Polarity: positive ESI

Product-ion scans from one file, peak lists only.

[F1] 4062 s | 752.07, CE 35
417.23[24]
468.36[49]
475.36[26]
510.30[29]
574.89[74]
623.08[32]
666.33[54]
707.46[35]
731.72[41]
733.61[100]
737.02[53]
739.68[36]
740.64[24]
742.43[30]

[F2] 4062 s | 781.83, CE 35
468.31[24]
485.16[22]
538.96[22]
595.75[55]
652.34[30]
695.46[31]
696.13[100]
721.55[24]
722.52[21]
762.91[31]
764.16[40]
765.28[27]
768.34[59]
770.25[44]

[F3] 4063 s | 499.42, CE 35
318.78[37]
353.19[27]
425.96[51]
454.75[34]
481.19[94]
482.17[26]
484.11[60]
485.28[36]
486.98[58]
488.08[73]
488.82[37]
489.80[78]
490.51[100]
499.07[31]

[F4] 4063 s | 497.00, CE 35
422.92[33]
440.45[43]
453.00[32]
454.88[39]
477.71[28]
478.41[33]
479.15[100]
481.60[44]
482.41[34]
484.73[27]
486.51[34]
487.55[47]
488.37[27]
496.65[25]

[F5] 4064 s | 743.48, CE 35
417.25[41]
530.38[32]
551.57[15]
553.88[23]
561.00[62]
589.39[19]
609.73[15]
618.29[25]
666.20[17]
675.14[22]
677.53[48]
678.48[43]
724.38[19]
731.35[100]

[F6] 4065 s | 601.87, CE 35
515.59[22]
535.64[37]
537.77[27]
540.34[24]
541.20[26]
558.09[23]
558.96[21]
581.58[21]
583.12[26]
584.14[100]
585.30[28]
590.07[28]
590.97[32]
592.57[91]

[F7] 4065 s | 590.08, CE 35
504.24[27]
530.62[35]
533.04[25]
546.00[46]
547.18[35]
548.10[30]
571.49[84]
572.53[100]
574.30[34]
575.25[51]
576.18[30]
577.87[38]
579.80[37]
580.94[37]

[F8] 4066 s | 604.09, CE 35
531.94[42]
535.42[33]
536.07[23]
540.77[24]
542.23[22]
544.98[25]
560.23[21]
584.45[24]
585.85[100]
590.72[25]
591.82[50]
592.74[27]
593.93[29]
594.77[70]

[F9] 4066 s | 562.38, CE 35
434.18[35]
498.25[46]
518.61[50]
543.86[53]
544.48[53]
545.22[90]
546.36[37]
547.38[32]
549.31[26]
549.98[77]
550.69[100]
552.14[77]
553.22[85]
553.92[89]

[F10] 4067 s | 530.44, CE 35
384.08[41]
402.15[89]
467.83[34]
486.05[67]
487.06[38]
488.10[27]
512.50[26]
513.35[53]
514.95[70]
515.92[25]
518.01[76]
518.76[33]
520.76[100]
521.52[76]

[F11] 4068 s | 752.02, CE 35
453.84[39]
566.26[45]
574.92[65]
603.29[46]
622.76[33]
660.19[37]
666.40[100]
677.70[44]
731.54[59]
734.22[57]
735.21[34]
739.45[56]
740.34[44]
742.88[37]

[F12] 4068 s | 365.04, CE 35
276.72[34]
294.97[26]
308.85[34]
320.23[33]
320.92[100]
321.95[46]
338.84[29]
346.03[47]
347.07[51]
348.19[35]
349.85[29]
352.78[26]
355.81[37]
364.74[84]

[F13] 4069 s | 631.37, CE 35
548.71[47]
564.13[54]
587.21[41]
612.97[65]
613.60[61]
615.81[65]
616.67[53]
617.62[49]
618.72[100]
619.61[37]
620.71[50]
621.84[81]
622.99[42]
624.52[41]

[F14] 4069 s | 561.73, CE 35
499.41[16]
502.60[16]
517.21[22]
541.32[18]
543.41[69]
544.71[27]
545.50[26]
546.48[57]
547.38[16]
549.40[94]
550.59[23]
551.39[100]
552.35[39]
553.11[17]

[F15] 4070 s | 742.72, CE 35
592.57[24]
613.08[28]
656.75[47]
670.42[28]
680.26[27]
681.81[31]
724.32[81]
725.61[24]
726.69[80]
727.36[24]
728.62[30]
730.70[100]
733.10[51]
734.08[28]

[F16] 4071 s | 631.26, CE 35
288.39[28]
559.18[38]
586.21[32]
586.90[35]
587.65[24]
610.73[30]
612.84[61]
613.60[39]
614.50[36]
615.87[91]
618.33[100]
619.52[37]
621.67[56]
622.54[82]

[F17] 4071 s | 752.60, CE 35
404.50[25]
417.41[51]
453.75[50]
510.35[37]
530.55[32]
574.92[100]
575.54[63]
603.40[35]
604.14[21]
660.53[35]
661.18[33]
666.60[23]
677.52[55]
740.64[94]

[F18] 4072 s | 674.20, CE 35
600.62[35]
601.62[28]
602.57[41]
605.98[46]
610.26[35]
655.09[34]
656.21[85]
657.17[32]
658.16[75]
659.22[50]
661.30[62]
662.51[100]
663.73[52]
664.88[35]

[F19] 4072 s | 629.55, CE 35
544.30[36]
563.01[34]
564.49[49]
569.51[61]
570.70[61]
585.02[54]
611.52[41]
612.37[47]
614.94[39]
616.52[44]
617.60[100]
620.06[92]
621.30[89]
629.83[39]

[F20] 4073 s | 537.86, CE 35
282.09[11]
298.83[13]
350.76[24]
420.19[14]
457.30[12]
475.54[15]
518.70[55]
520.14[68]
521.28[22]
522.74[100]
525.48[14]
526.37[19]
527.97[20]
528.86[13]

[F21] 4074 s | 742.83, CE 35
485.40[43]
656.76[98]
672.80[37]
674.22[40]
676.94[42]
678.47[58]
697.94[91]
722.50[46]
724.41[100]
725.39[61]
727.22[77]
727.89[62]
731.10[92]
733.04[91]

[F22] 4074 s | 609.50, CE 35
481.31[26]
536.21[30]
541.54[26]
545.60[31]
549.49[34]
566.12[49]
591.03[85]
592.35[91]
594.70[63]
595.54[49]
596.26[48]
596.95[100]
598.15[40]
600.23[57]

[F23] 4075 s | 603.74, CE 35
482.74[30]
529.60[28]
531.83[34]
542.51[45]
545.96[61]
559.83[60]
561.74[42]
585.12[74]
586.03[91]
588.08[100]
589.49[54]
590.35[28]
591.73[59]
594.84[93]

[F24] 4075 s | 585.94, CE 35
476.51[38]
511.32[39]
524.04[26]
526.26[43]
541.36[30]
542.55[100]
566.81[44]
567.64[56]
569.58[30]
570.40[28]
571.36[29]
572.69[26]
575.90[56]
577.24[76]

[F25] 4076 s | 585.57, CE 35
511.27[20]
513.29[17]
524.69[32]
541.27[25]
542.39[100]
564.98[21]
567.61[42]
568.68[21]
569.65[25]
570.98[23]
573.00[32]
575.47[28]
576.23[36]
577.15[21]

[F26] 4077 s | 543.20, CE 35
476.00[40]
484.26[66]
498.35[83]
499.29[78]
500.09[39]
524.38[55]
525.31[61]
526.36[43]
527.44[68]
530.42[87]
531.41[100]
532.49[66]
533.65[79]
534.43[49]

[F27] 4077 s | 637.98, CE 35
475.90[29]
573.56[54]
575.94[36]
579.10[30]
617.84[48]
619.68[54]
620.49[61]
621.27[61]
622.47[100]
623.36[67]
624.21[56]
627.23[44]
628.39[41]
629.80[41]

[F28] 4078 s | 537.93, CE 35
298.88[22]
350.61[15]
351.42[14]
457.37[18]
475.24[14]
518.82[50]
519.71[47]
520.35[42]
521.16[34]
522.23[35]
522.98[100]
525.94[18]
528.20[20]
529.03[27]

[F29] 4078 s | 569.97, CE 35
495.99[14]
508.00[12]
510.43[11]
525.59[17]
527.98[14]
549.51[13]
551.69[91]
552.38[100]
553.19[16]
553.99[18]
555.03[31]
557.57[24]
558.54[14]
560.53[50]

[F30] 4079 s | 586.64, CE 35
445.76[28]
511.53[28]
512.28[17]
520.46[30]
542.80[100]
543.53[45]
568.37[26]
569.30[32]
571.45[24]
572.18[23]
573.67[22]
574.44[43]
575.75[21]
577.02[86]

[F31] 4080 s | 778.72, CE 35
575.24[11]
648.65[13]
649.31[10]
664.39[10]
703.64[10]
705.16[31]
713.99[33]
760.34[59]
761.16[40]
763.02[42]
763.72[24]
766.47[47]
769.20[100]
770.19[11]

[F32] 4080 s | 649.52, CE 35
556.27[16]
570.78[18]
575.20[34]
592.69[17]
606.42[29]
630.71[47]
631.71[44]
632.56[62]
633.97[21]
634.89[40]
637.26[33]
638.16[17]
640.34[100]
641.26[42]

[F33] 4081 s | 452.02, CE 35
361.80[100]
379.51[68]
394.79[27]
406.91[36]
407.73[81]
411.05[27]
425.65[59]
433.28[89]
434.32[69]
436.85[39]
440.03[36]
442.70[56]
443.48[37]
451.86[67]

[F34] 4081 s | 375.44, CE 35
246.91[69]
264.64[72]
330.92[97]
331.95[100]
347.06[50]
348.84[64]
351.72[83]
357.13[97]
363.49[99]
364.85[48]
366.03[98]
369.75[54]
372.41[50]
375.78[98]

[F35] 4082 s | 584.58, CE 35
473.55[23]
510.33[39]
511.11[51]
515.38[28]
565.98[72]
567.33[100]
568.30[43]
569.13[29]
569.93[37]
572.33[89]
574.20[31]
575.38[76]
576.16[38]
584.61[22]

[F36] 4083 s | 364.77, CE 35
293.11[29]
294.55[25]
306.05[31]
308.56[26]
319.81[47]
320.83[100]
323.71[25]
335.97[28]
338.83[36]
340.93[24]
346.04[58]
347.21[41]
354.88[25]
364.79[74]

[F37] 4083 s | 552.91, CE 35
227.01[23]
355.21[21]
406.29[50]
409.20[33]
411.87[50]
420.34[100]
475.92[21]
484.48[92]
485.44[39]
509.85[22]
534.39[34]
535.37[41]
541.22[41]
543.10[27]

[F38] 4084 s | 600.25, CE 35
491.55[18]
527.89[22]
529.64[15]
536.18[18]
541.43[19]
555.51[18]
581.96[100]
583.51[26]
584.36[36]
585.40[40]
588.40[28]
590.75[54]
591.61[43]
600.64[22]

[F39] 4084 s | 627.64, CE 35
466.22[22]
550.56[27]
565.44[33]
569.42[26]
584.29[23]
608.43[47]
609.15[47]
610.41[62]
612.58[31]
613.38[36]
614.20[31]
615.33[68]
616.18[100]
618.61[29]

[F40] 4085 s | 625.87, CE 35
512.57[100]
517.50[41]
548.47[24]
553.01[25]
567.78[24]
581.51[43]
605.68[58]
607.68[87]
608.48[37]
609.36[28]
613.71[64]
615.95[52]
616.78[64]
625.64[26]

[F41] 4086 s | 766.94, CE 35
468.41[21]
485.22[45]
524.58[21]
637.99[30]
681.46[92]
693.55[40]
748.65[100]
749.43[36]
750.38[36]
751.39[46]
752.67[25]
753.58[30]
754.42[48]
757.37[57]

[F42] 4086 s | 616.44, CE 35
458.43[20]
543.31[24]
554.46[39]
558.84[26]
571.95[55]
573.09[50]
596.29[37]
598.18[100]
599.29[49]
600.16[24]
601.59[50]
602.93[26]
604.49[25]
606.97[94]

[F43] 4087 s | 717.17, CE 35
516.23[65]
607.30[30]
628.75[28]
633.17[28]
644.42[55]
698.78[100]
699.72[59]
701.15[48]
702.42[83]
704.08[44]
704.81[47]
705.59[26]
706.52[46]
707.80[72]

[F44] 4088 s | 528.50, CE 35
463.92[29]
484.13[31]
485.17[34]
501.77[24]
502.61[22]
509.11[25]
510.43[96]
511.51[25]
512.78[80]
513.95[33]
516.26[92]
517.22[40]
518.91[100]
520.00[58]

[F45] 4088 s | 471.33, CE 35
183.99[33]
302.22[100]

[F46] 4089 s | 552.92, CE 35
227.02[23]
355.52[12]
400.74[13]
406.51[43]
409.22[27]
411.84[45]
420.38[93]
475.63[24]
481.46[10]
484.52[100]
485.54[27]
535.36[14]
537.66[10]
541.22[38]

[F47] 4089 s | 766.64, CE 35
485.24[29]
524.47[25]
675.40[32]
680.72[40]
691.40[30]
705.13[25]
746.95[25]
747.92[36]
748.67[78]
751.34[35]
753.71[45]
754.49[59]
755.19[33]
757.15[100]

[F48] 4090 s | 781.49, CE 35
468.48[26]
485.37[25]
538.78[24]
695.72[86]
705.73[21]
714.84[35]
763.06[21]
763.67[100]
765.61[23]
766.52[23]
767.44[29]
769.16[19]
771.95[31]
772.66[18]

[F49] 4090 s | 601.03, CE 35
492.07[26]
532.95[22]
537.19[26]
556.32[37]
557.41[22]
582.63[43]
583.35[41]
584.44[23]
585.33[23]
586.06[26]
587.24[24]
588.82[28]
591.43[100]
592.42[34]

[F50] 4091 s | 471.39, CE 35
183.92[36]
302.14[100]

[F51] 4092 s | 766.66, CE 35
423.08[17]
475.25[21]
485.30[22]
680.18[18]
681.55[22]
704.52[20]
708.70[26]
748.26[100]
749.19[32]
749.88[39]
751.51[20]
754.18[19]
755.10[33]
757.20[55]

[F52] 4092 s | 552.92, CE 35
227.17[23]
355.29[33]
400.60[31]
406.38[72]
409.51[52]
411.75[49]
420.25[100]
420.91[37]
470.70[19]
475.82[35]
484.63[99]
485.40[27]
535.54[29]
541.48[52]

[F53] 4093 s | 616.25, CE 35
188.96[12]
199.04[12]
217.06[53]
556.19[9]
557.39[44]
597.71[8]
598.99[13]
599.70[32]
602.26[92]
603.01[10]
603.92[8]
605.24[13]
606.01[9]
606.89[100]

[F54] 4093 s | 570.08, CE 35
507.81[9]
511.60[11]
513.66[9]
525.66[11]
526.61[10]
549.45[10]
551.27[16]
552.27[100]
553.77[17]
554.37[14]
555.01[23]
558.22[38]
559.77[19]
560.56[27]

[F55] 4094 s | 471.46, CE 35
183.96[36]
302.19[100]

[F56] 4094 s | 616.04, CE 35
189.00[11]
198.99[11]
217.16[51]
268.19[8]
304.20[8]
553.28[9]
557.33[34]
596.73[8]
599.61[13]
600.48[6]
602.36[100]
603.92[12]
605.91[9]
606.77[95]

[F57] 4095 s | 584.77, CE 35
494.79[12]
510.81[21]
518.53[15]
525.14[11]
541.65[17]
564.46[10]
566.66[20]
567.34[100]
569.35[20]
570.32[16]
571.18[14]
572.50[21]
574.50[34]
575.69[66]

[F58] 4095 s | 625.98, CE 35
512.28[36]
516.88[33]
568.98[46]
581.56[34]
605.74[40]
607.73[58]
608.57[63]
609.59[67]
611.10[34]
612.78[32]
613.74[57]
616.59[100]
617.70[51]
625.68[40]

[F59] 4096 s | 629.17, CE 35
555.74[9]
569.86[9]
587.15[17]
587.99[8]
609.74[12]
610.63[19]
611.45[10]
613.03[13]
614.17[100]
616.05[7]
617.00[56]
617.71[16]
618.37[8]
619.67[15]

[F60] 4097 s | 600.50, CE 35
477.21[35]
487.14[18]
491.04[77]
555.64[48]
557.57[21]
580.47[20]
582.41[74]
584.79[100]
585.46[42]
586.81[20]
588.70[29]
590.35[18]
591.18[31]
592.18[23]

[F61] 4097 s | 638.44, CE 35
531.39[50]
549.11[24]
568.22[29]
578.62[32]
592.73[25]
595.95[53]
617.97[30]
620.11[100]
621.20[43]
622.66[30]
623.46[73]
626.30[45]
627.06[27]
629.27[38]

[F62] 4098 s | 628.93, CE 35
556.77[10]
585.11[9]
586.02[11]
609.78[32]
610.77[44]
612.00[24]
613.51[20]
614.16[100]
615.38[14]
616.53[21]
617.20[65]
618.44[10]
619.55[10]
621.01[10]

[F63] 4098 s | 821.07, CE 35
576.47[23]
613.59[19]
631.76[21]
656.80[20]
689.68[25]
712.76[30]
742.96[21]
748.81[100]
749.41[39]
756.34[33]
800.60[19]
802.84[24]
803.84[19]
808.84[28]

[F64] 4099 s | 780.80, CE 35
595.39[25]
657.28[30]
700.23[34]
711.49[28]
713.63[25]
714.30[28]
720.50[23]
735.81[28]
762.59[100]
763.47[29]
765.39[35]
766.34[24]
768.46[46]
771.72[64]

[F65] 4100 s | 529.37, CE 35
472.17[24]
484.71[100]
485.92[32]
502.66[26]
510.25[37]
511.20[45]
512.11[37]
513.61[47]
514.25[28]
517.08[33]
518.09[32]
519.45[50]
520.31[45]
529.12[22]

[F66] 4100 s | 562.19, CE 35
503.60[36]
517.82[50]
519.11[31]
542.06[33]
543.45[40]
544.42[68]
545.41[30]
546.89[74]
549.96[79]
551.07[35]
551.94[100]
552.83[51]
553.53[65]
562.13[42]

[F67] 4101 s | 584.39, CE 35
494.90[30]
510.95[42]
518.54[39]
540.06[38]
540.75[30]
542.16[52]
565.92[60]
566.63[45]
567.40[66]
569.00[97]
571.81[42]
572.73[69]
574.91[100]
575.59[54]

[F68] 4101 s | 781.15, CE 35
542.24[23]
667.65[23]
671.83[23]
700.66[31]
714.37[63]
720.96[22]
737.33[23]
738.28[23]
762.76[100]
763.68[39]
765.32[95]
767.39[31]
769.16[23]
771.57[36]

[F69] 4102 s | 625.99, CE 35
554.78[55]
566.22[45]
582.07[37]
583.63[49]
606.49[41]
607.46[55]
608.32[32]
609.51[34]
610.32[52]
611.24[55]
613.47[59]
614.20[41]
615.45[39]
616.87[100]

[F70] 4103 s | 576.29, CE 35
434.60[26]
506.89[26]
515.21[26]
531.82[70]
533.14[40]
534.00[26]
557.47[80]
558.40[62]
559.55[48]
560.44[46]
564.03[100]
565.69[80]
566.90[83]
567.67[30]

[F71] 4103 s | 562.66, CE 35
498.21[27]
499.23[26]
505.31[23]
518.50[63]
519.56[37]
520.71[26]
544.28[83]
545.28[60]
546.19[31]
547.65[48]
550.25[98]
551.20[45]
553.20[100]
553.98[91]

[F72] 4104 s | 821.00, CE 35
475.42[12]
534.71[11]
543.55[12]
576.49[16]
591.18[16]
646.43[14]
689.55[16]
712.79[14]
743.13[13]
748.96[100]
755.57[12]
756.46[28]
803.33[15]
809.06[22]

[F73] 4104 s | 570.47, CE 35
496.83[16]
510.28[16]
525.58[23]
526.52[17]
527.30[21]
551.88[20]
554.43[27]
555.16[100]
555.87[24]
558.25[34]
558.86[34]
559.51[15]
560.46[26]
561.20[37]

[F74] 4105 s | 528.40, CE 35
463.40[29]
471.30[33]
484.23[49]
485.00[31]
508.03[35]
510.07[100]
510.94[48]
511.76[30]
512.53[30]
513.70[35]
515.79[43]
517.89[31]
518.85[85]
519.53[57]

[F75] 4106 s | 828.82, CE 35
440.33[27]
499.40[55]
578.46[55]
596.51[100]
613.50[95]
689.50[53]
746.96[29]
754.61[26]
755.80[85]
764.69[32]
810.27[48]
811.33[62]
817.48[49]
819.50[34]

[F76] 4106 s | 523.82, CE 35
444.05[18]
447.26[27]
448.17[24]
454.44[60]
479.03[100]
479.86[32]
504.50[21]
505.30[39]
506.18[30]
507.61[17]
511.49[71]
513.03[51]
514.16[42]
515.00[23]

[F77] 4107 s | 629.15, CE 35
609.50[8]
610.51[16]
611.57[6]
612.56[5]
614.13[100]
615.33[4]
617.13[40]
618.23[10]
619.88[9]

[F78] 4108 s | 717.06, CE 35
567.36[19]
638.56[19]
652.16[35]
655.79[33]
656.72[21]
673.25[24]
698.62[74]
699.77[43]
701.32[25]
702.61[100]
704.42[63]
705.53[65]
707.24[49]
708.22[34]

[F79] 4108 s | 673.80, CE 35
414.23[27]
610.78[29]
613.44[32]
615.50[24]
629.43[27]
630.18[22]
655.43[65]
656.26[69]
657.44[100]
658.36[59]
660.11[34]
661.42[34]
662.74[27]
664.16[62]

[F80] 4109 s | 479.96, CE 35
407.84[61]
422.44[44]
424.21[39]
425.48[46]
435.86[100]
453.79[42]
461.20[99]
462.19[98]
463.14[44]
464.98[60]
470.41[55]
471.44[61]
472.58[61]
474.05[49]

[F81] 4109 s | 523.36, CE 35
446.70[21]
447.51[29]
453.65[35]
454.48[29]
478.48[27]
479.12[100]
480.08[17]
505.30[24]
506.49[30]
507.79[26]
510.54[28]
511.21[43]
513.11[21]
513.95[40]

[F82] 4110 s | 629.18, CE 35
564.70[7]
609.44[12]
610.57[20]
611.54[7]
613.16[14]
614.13[100]
615.41[6]
616.16[4]
617.18[40]
618.11[7]
620.33[7]

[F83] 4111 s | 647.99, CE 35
572.17[41]
575.43[36]
603.50[57]
604.29[52]
629.42[66]
630.36[90]
631.43[69]
632.55[84]
634.59[44]
635.74[100]
636.70[81]
637.79[54]
638.79[94]
639.50[83]

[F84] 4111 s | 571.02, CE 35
333.66[6]
496.74[7]
499.37[5]
504.55[9]
510.56[14]
526.04[10]
526.70[6]
550.16[6]
551.20[7]
552.60[7]
554.66[14]
555.38[100]
559.04[27]
560.85[49]

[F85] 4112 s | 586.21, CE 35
199.07[41]
227.06[50]
239.18[32]
398.46[20]
399.91[31]
457.24[17]
465.37[59]
469.63[16]
512.02[17]
514.12[31]
542.30[68]
568.32[100]
569.06[28]
579.35[20]

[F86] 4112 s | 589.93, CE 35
500.07[23]
526.04[19]
527.24[25]
532.30[24]
545.42[25]
571.35[25]
572.26[28]
574.05[100]
574.99[65]
577.66[76]
578.53[63]
579.68[33]
580.66[42]
589.79[32]

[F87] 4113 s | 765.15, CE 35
651.74[63]
688.92[71]
699.71[42]
700.49[42]
702.32[46]
744.91[70]
746.38[93]
747.40[81]
748.20[56]
749.35[51]
751.68[51]
752.43[100]
753.11[53]
755.67[57]

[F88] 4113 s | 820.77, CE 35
543.63[22]
591.16[23]
631.82[21]
646.40[17]
688.14[16]
689.56[23]
690.58[16]
738.73[16]
748.67[100]
749.32[33]
755.93[19]
756.73[33]
802.71[19]
808.69[24]

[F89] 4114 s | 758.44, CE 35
288.26[30]
475.41[95]
476.46[34]
477.56[27]
629.34[29]
672.89[35]
683.79[27]
695.69[23]
738.67[28]
740.42[73]
741.39[57]
743.65[51]
746.28[25]
749.17[100]

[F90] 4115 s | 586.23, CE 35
199.09[72]
227.03[100]
239.14[29]
399.85[42]
435.73[38]
457.42[35]
460.55[24]
465.36[59]
474.77[28]
514.19[40]
542.34[54]
568.26[85]
568.96[44]
573.86[42]

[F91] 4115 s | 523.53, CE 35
440.54[27]
447.07[46]
453.17[49]
454.17[83]
454.94[39]
478.64[47]
479.43[100]
505.15[41]
506.20[40]
508.38[29]
511.00[67]
511.80[43]
512.81[38]
514.09[39]
